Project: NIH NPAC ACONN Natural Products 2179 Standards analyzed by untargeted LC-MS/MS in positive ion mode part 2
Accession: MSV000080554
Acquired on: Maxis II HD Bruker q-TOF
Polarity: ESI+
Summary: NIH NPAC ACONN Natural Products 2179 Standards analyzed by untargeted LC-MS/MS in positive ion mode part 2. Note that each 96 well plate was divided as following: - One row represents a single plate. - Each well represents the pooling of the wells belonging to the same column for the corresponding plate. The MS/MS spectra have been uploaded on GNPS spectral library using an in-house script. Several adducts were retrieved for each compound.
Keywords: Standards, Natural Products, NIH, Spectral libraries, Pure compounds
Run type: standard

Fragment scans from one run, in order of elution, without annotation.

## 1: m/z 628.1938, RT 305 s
73.047|0.233
81.070|0.159
91.057|0.292
223.061|0.342
224.067|0.155
225.044|0.740
226.043|0.161
285.007|0.390
299.063|0.822
355.072|1.000
359.035|0.173
371.097|0.444
373.091|0.143
429.092|0.206

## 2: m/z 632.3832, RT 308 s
105.070|0.591
111.116|0.473
133.100|0.893
161.132|0.279
220.989|0.285
271.243|0.348
277.026|0.269
321.013|0.662
339.024|1.000
591.247|0.495
593.248|0.267
609.257|0.535
610.257|0.384
632.390|0.331

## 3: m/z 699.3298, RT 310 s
81.068|0.256
105.033|0.543
339.127|0.163
389.140|0.122
397.140|0.206
417.169|0.715
418.171|0.173
497.234|1.000
498.239|0.389
521.199|0.448
522.206|0.136
619.268|0.212
681.325|0.172
699.333|0.923

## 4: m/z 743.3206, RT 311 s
81.069|0.060
105.033|0.140
181.013|0.036
207.066|0.104
257.081|0.032
259.060|0.101
285.112|0.259
286.115|0.064
365.175|1.000
366.179|0.174
379.155|0.405
380.157|0.085
645.257|0.038

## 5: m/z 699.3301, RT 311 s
81.068|0.205
105.033|0.824
339.129|0.170
347.124|0.112
389.133|0.088
397.146|0.103
417.169|0.639
418.167|0.104
425.146|0.119
497.233|1.000
498.242|0.168
521.195|0.531
619.275|0.134
699.336|0.476

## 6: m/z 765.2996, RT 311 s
281.046|0.039
303.063|0.227
319.053|0.038
321.074|0.040
332.064|0.057
333.073|0.034
386.148|0.030
387.155|0.049
401.137|1.000
402.143|0.215
667.234|0.050
747.297|0.201
748.302|0.107
765.306|0.314

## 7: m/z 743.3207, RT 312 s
81.069|0.123
105.033|0.193
133.102|0.048
199.023|0.042
207.066|0.165
243.065|0.044
257.082|0.044
259.058|0.084
285.112|0.396
286.115|0.056
365.175|1.000
366.177|0.202
379.156|0.432
380.158|0.094

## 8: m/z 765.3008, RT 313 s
253.002|0.057
303.062|0.300
373.155|0.068
387.152|0.081
401.054|0.073
401.138|1.000
402.146|0.363
419.152|0.080
587.174|0.082
667.235|0.366
685.213|0.058
719.301|0.057
747.291|0.348
765.309|0.344

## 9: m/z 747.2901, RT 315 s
482.145|0.096
483.148|0.041
543.186|0.044
544.188|0.048
559.170|0.047
562.205|0.038
587.175|0.380
588.173|0.095
589.188|0.036
645.876|0.047
667.232|1.000
668.239|0.491
669.252|0.101
747.298|0.865

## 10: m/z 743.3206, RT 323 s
81.069|0.092
105.033|0.230
133.100|0.043
181.013|0.046
207.064|0.102
257.079|0.044
259.061|0.087
285.113|0.293
286.118|0.049
365.175|1.000
366.179|0.193
379.156|0.415
380.161|0.077
645.250|0.068

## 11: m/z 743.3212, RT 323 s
81.070|0.073
105.033|0.300
133.102|0.058
207.065|0.140
257.082|0.042
259.059|0.124
285.113|0.315
286.115|0.071
337.104|0.042
365.174|1.000
366.179|0.189
379.153|0.378
380.156|0.041
645.250|0.068

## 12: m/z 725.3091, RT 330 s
81.069|0.436
105.033|0.909
285.107|0.073
415.159|0.046
519.182|0.297
520.189|0.104
537.196|0.069
565.186|0.533
566.191|0.203
567.203|0.292
645.248|1.000
646.258|0.396
647.263|0.151
725.315|0.065

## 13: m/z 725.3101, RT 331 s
81.069|0.640
105.033|0.889
106.036|0.131
241.086|0.056
519.179|0.379
520.191|0.123
547.172|0.064
565.191|0.662
566.187|0.172
567.201|0.170
645.254|1.000
646.254|0.312
647.256|0.080
725.308|0.102

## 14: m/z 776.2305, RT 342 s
73.045|0.255
91.057|0.329
149.045|0.186
167.055|0.268
223.064|0.500
225.042|0.646
285.010|0.667
299.062|1.000
355.071|0.847
356.070|0.218
359.029|0.380
371.102|0.608
429.090|0.298
445.119|0.181

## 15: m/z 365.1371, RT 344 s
79.020|0.051
81.069|0.046
105.037|0.074
222.850|0.054
237.076|0.056
237.880|0.046
268.263|0.085
285.114|0.122
290.890|0.052
292.157|0.053
300.875|0.065
307.063|0.076
347.042|0.075
365.134|1.000

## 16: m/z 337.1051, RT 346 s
107.086|0.081
128.144|0.068
132.987|0.058
152.955|0.108
162.985|0.085
170.998|0.086
173.028|0.087
214.874|0.118
231.887|0.081
233.998|0.069
247.203|0.099
268.820|0.065
310.016|0.099
337.104|1.000

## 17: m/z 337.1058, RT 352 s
140.986|0.115
152.946|0.115
167.011|0.105
170.962|0.156
170.999|0.120
172.987|0.109
232.869|0.156
250.251|0.104
253.040|0.168
254.872|0.122
256.267|0.120
296.289|0.105
296.331|0.211
337.106|1.000

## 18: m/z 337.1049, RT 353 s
119.083|0.089
155.002|0.065
158.937|0.062
170.199|0.093
171.028|0.096
172.953|0.135
203.117|0.139
213.147|0.063
221.086|0.092
260.958|0.080
268.996|0.072
269.080|0.075
296.272|0.133
337.103|1.000

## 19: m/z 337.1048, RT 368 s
80.944|0.137
124.931|0.116
137.930|0.093
152.953|0.135
154.971|0.127
155.992|0.263
156.939|0.141
170.961|0.207
180.989|0.114
198.960|0.080
225.110|0.102
276.985|0.094
305.102|0.109
337.106|1.000

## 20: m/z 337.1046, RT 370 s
70.048|0.096
105.044|0.120
122.939|0.125
132.993|0.193
154.947|0.098
154.970|0.141
178.989|0.133
182.970|0.086
183.015|0.130
201.007|0.108
232.987|0.094
251.078|0.097
260.946|0.107
337.104|1.000

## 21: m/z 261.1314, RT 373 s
79.021|0.153
91.055|0.080
115.960|0.093
152.953|0.076
152.987|0.083
154.945|0.225
162.981|0.092
170.994|0.188
182.942|0.105
189.005|0.213
192.966|0.076
194.011|0.327
210.879|0.085
261.131|1.000

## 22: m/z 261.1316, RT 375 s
79.018|0.105
122.939|0.079
152.989|0.149
170.962|0.061
170.995|0.241
176.010|0.087
200.071|0.059
219.129|0.069
228.886|0.059
230.874|0.064
233.904|0.059
243.886|0.065
251.910|0.064
261.133|1.000

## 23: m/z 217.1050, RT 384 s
94.900|0.132
126.965|0.051
133.933|0.107
134.925|0.075
143.071|0.161
151.932|0.070
153.935|0.218
156.926|0.125
158.959|0.070
176.121|0.059
202.968|0.077
217.104|1.000

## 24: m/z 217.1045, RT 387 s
70.064|0.069
80.946|0.190
82.943|0.067
116.971|0.078
118.967|0.060
119.985|0.081
120.077|0.079
145.962|0.071
153.939|0.044
217.106|1.000

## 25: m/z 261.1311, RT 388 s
92.952|0.042
109.061|0.040
116.979|0.051
131.053|0.039
154.948|0.131
156.966|0.100
161.095|0.070
170.993|0.184
189.006|0.048
194.012|0.087
204.005|0.053
233.898|0.041
251.908|0.041
261.130|1.000

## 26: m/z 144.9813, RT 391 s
98.948|0.114
103.958|0.087
121.966|1.000
122.975|0.064
123.962|0.116
131.958|0.096
144.982|0.054

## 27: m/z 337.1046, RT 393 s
71.070|0.071
105.032|0.067
105.077|0.098
140.983|0.078
152.955|0.119
153.979|0.062
154.964|0.183
175.079|0.077
184.888|0.101
296.332|0.067
301.074|0.059
307.677|0.093
319.974|0.059
337.108|1.000

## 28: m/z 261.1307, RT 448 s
120.928|0.047
124.935|0.054
138.941|0.092
146.097|0.062
152.984|0.083
154.951|0.046
161.102|0.044
162.981|0.071
170.994|0.065
180.967|0.044
194.011|0.122
200.962|0.047
233.898|0.071
261.130|1.000

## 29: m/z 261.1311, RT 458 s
79.024|0.042
107.050|0.078
116.962|0.046
132.059|0.041
154.927|0.058
154.949|0.100
155.949|0.058
156.965|0.150
163.984|0.043
169.104|0.046
170.963|0.063
172.954|0.043
194.010|0.119
261.133|1.000

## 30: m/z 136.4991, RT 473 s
76.998|0.042
77.988|0.198
86.004|0.257
86.993|0.730
87.991|0.035
90.946|0.032
95.009|1.000
95.998|0.559
104.014|0.473
108.009|0.034
116.007|0.047

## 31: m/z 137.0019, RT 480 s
76.997|0.050
77.986|0.110
86.003|0.330
86.992|1.000
87.929|0.073
95.009|0.782
95.999|0.615
96.997|0.067
104.014|0.426
105.013|0.032
106.999|0.043
116.005|0.182
125.008|0.033

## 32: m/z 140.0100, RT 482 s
78.996|0.300
80.994|0.124
90.988|0.150
95.007|0.105
97.007|1.000
98.011|0.102
99.004|0.412
99.999|0.110
104.011|0.105
117.012|0.092
119.018|0.113
124.964|0.271
125.956|0.095
125.971|0.108

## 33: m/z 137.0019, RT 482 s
77.987|0.276
78.981|0.036
86.003|0.291
86.993|0.477
87.931|0.044
88.000|0.063
95.009|1.000
95.978|0.061
95.998|0.520
97.000|0.037
100.984|0.046
104.014|0.382
116.006|0.193
125.011|0.083

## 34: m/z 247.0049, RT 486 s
90.902|0.141
108.913|0.074
125.001|0.143
140.996|0.111
143.011|0.563
143.982|0.259
153.895|0.208
159.007|1.000
168.917|0.108
168.990|0.284
171.904|0.331
186.928|0.498
187.002|0.725
189.914|0.131

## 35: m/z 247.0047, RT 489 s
90.902|0.140
108.913|0.086
125.001|0.205
140.995|0.105
143.011|0.506
143.983|0.295
153.893|0.212
159.006|1.000
168.918|0.112
168.992|0.321
171.905|0.252
186.928|0.559
187.002|0.575
189.915|0.154

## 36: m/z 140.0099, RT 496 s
78.997|0.705
80.993|0.214
88.986|0.103
97.006|1.000
99.004|0.633
101.992|0.249
104.959|0.069
106.950|0.115
108.992|0.072
110.007|0.193
117.015|0.207
118.995|0.065
120.989|0.114
125.000|0.097

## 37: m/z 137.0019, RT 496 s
72.966|0.051
74.949|0.045
77.985|0.216
78.987|0.042
86.003|0.433
86.993|0.771
87.996|0.187
88.936|0.041
95.009|0.769
95.999|1.000
97.001|0.051
99.006|0.125
100.939|0.039
104.015|0.407

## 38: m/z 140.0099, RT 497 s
76.963|0.055
78.996|0.185
79.983|0.060
80.994|0.138
88.996|0.124
90.990|0.079
92.988|0.052
97.006|1.000
99.002|0.283
101.993|0.148
122.969|0.084
124.965|0.110
125.978|0.098
126.986|0.049

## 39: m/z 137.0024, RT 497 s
71.931|0.069
77.008|0.055
77.987|0.285
79.022|0.058
86.002|0.144
86.992|0.628
88.075|0.066
95.008|1.000
95.998|0.528
104.012|0.394
107.001|0.129
116.004|0.243
125.009|0.148
134.978|0.055

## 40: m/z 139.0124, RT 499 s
78.996|0.309
79.020|0.086
88.991|0.039
90.978|0.043
90.994|0.060
97.007|1.000
99.001|0.044
101.994|0.046
104.959|0.074
106.014|0.041
108.988|0.089
109.011|0.066
120.989|0.078
122.972|0.056

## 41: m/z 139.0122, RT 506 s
78.996|0.469
79.021|0.114
86.994|0.072
95.008|0.079
95.991|0.073
97.006|1.000
99.008|0.105
104.009|0.079
108.990|0.125
109.014|0.077
115.017|0.092
120.988|0.108
122.969|0.212
124.967|0.070

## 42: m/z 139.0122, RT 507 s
76.960|0.054
77.986|0.063
78.996|0.254
79.017|0.073
86.991|0.130
97.007|1.000
101.003|0.067
105.967|0.072
108.988|0.109
109.011|0.057
111.998|0.073
118.016|0.076
122.969|0.217
123.979|0.201

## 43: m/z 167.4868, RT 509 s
100.001|1.000
101.004|0.396
101.998|0.758
108.016|0.361
108.960|0.223
109.003|0.376
111.002|0.283
120.982|0.174
123.991|0.212
134.917|0.199
134.954|0.539
152.932|0.329
152.965|0.292
157.012|0.197
